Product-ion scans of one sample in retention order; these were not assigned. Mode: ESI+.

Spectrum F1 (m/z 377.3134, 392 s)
peaks = {93.043: 5, 107.059: 7, 121.077: 4, 142.055: 8, 149.110: 12, 155.065: 4, 157.079: 100, 158.083: 16, 159.096: 51, 160.100: 8, 171.095: 8, 183.097: 5, 197.115: 8, 225.147: 4, 249.153: 4, 251.167: 5, 375.293: 5, 377.313: 51}

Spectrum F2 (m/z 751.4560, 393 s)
peaks = {513.352: 6, 613.481: 6, 635.465: 13, 636.472: 8, 653.476: 100, 654.480: 42, 655.483: 14, 751.455: 39}

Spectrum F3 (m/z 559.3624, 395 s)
peaks = {271.155: 5, 299.152: 4, 317.164: 10, 319.180: 21, 320.186: 4, 331.181: 6, 333.195: 10, 347.173: 4, 377.188: 12, 379.203: 9, 453.331: 10, 481.328: 100, 482.331: 36, 483.336: 6, 527.335: 14, 528.339: 5}

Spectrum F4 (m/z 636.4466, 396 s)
peaks = {127.014: 9, 332.173: 10, 336.246: 9, 350.187: 17, 354.254: 10, 466.276: 38, 468.290: 37, 533.380: 11, 590.440: 11, 606.441: 23, 615.384: 11, 617.448: 9, 633.152: 97, 633.395: 39, 634.156: 100, 634.413: 28, 634.465: 23, 636.448: 64}

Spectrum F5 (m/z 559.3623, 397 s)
peaks = {95.058: 10, 271.157: 18, 275.191: 11, 305.196: 13, 317.163: 29, 319.178: 34, 331.180: 11, 333.195: 28, 377.189: 19, 379.200: 15, 380.208: 9, 453.332: 21, 454.337: 10, 481.330: 100, 482.332: 47, 499.337: 20, 527.340: 15, 557.388: 11}

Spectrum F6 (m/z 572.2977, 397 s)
peaks = {96.061: 5, 110.033: 10, 138.032: 100, 139.036: 16, 149.114: 4, 151.090: 5, 151.125: 4, 156.045: 11, 184.868: 4, 209.061: 4, 245.215: 5, 263.227: 5, 311.278: 4, 337.260: 24, 338.268: 10, 529.340: 7, 570.397: 8}

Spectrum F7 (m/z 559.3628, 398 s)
peaks = {299.154: 16, 301.174: 12, 305.200: 26, 317.165: 37, 318.166: 11, 319.178: 63, 320.184: 15, 333.200: 26, 347.178: 15, 377.184: 12, 379.204: 14, 380.210: 12, 453.331: 18, 454.334: 14, 481.329: 100, 482.333: 32, 499.338: 20, 527.332: 21}

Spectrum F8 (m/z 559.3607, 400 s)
peaks = {149.112: 4, 251.034: 4, 271.157: 9, 299.153: 6, 317.165: 11, 319.180: 10, 333.195: 8, 369.194: 6, 377.188: 10, 379.202: 7, 453.328: 5, 481.328: 100, 482.327: 38, 483.342: 12, 527.331: 10, 528.344: 5, 538.394: 5, 557.426: 8}

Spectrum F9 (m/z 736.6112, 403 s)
peaks = {144.080: 2, 236.135: 14, 237.138: 2, 456.364: 5, 474.376: 38, 475.379: 9, 476.381: 2, 480.367: 4, 481.368: 2, 498.376: 16, 499.379: 4, 617.456: 2, 736.612: 100}

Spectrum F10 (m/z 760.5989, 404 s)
peaks = {262.240: 24, 263.226: 29, 280.251: 28, 300.279: 22, 498.377: 27, 562.517: 25, 575.500: 100, 576.507: 62, 580.529: 47, 581.532: 21, 599.504: 30, 665.477: 68, 666.482: 28, 671.522: 67, 672.527: 48, 718.575: 21, 758.597: 59, 760.610: 47}

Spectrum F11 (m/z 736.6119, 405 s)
peaks = {144.080: 2, 236.134: 14, 456.365: 6, 457.368: 2, 474.375: 37, 475.378: 11, 476.379: 2, 480.362: 5, 498.376: 15, 499.383: 4, 736.611: 100}

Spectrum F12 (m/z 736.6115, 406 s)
peaks = {144.080: 2, 236.134: 13, 456.364: 6, 457.367: 2, 474.375: 38, 475.379: 11, 476.381: 2, 480.363: 4, 498.376: 16, 499.382: 4, 736.611: 100}

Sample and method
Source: Ramaria flavobrunnescens var. aromatica
Acquired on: impact HD
Material: mushroom fruiting body tissue
Setting: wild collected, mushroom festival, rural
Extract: methanol
Data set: Mount Pisgah Mushrooms 2019 Samples
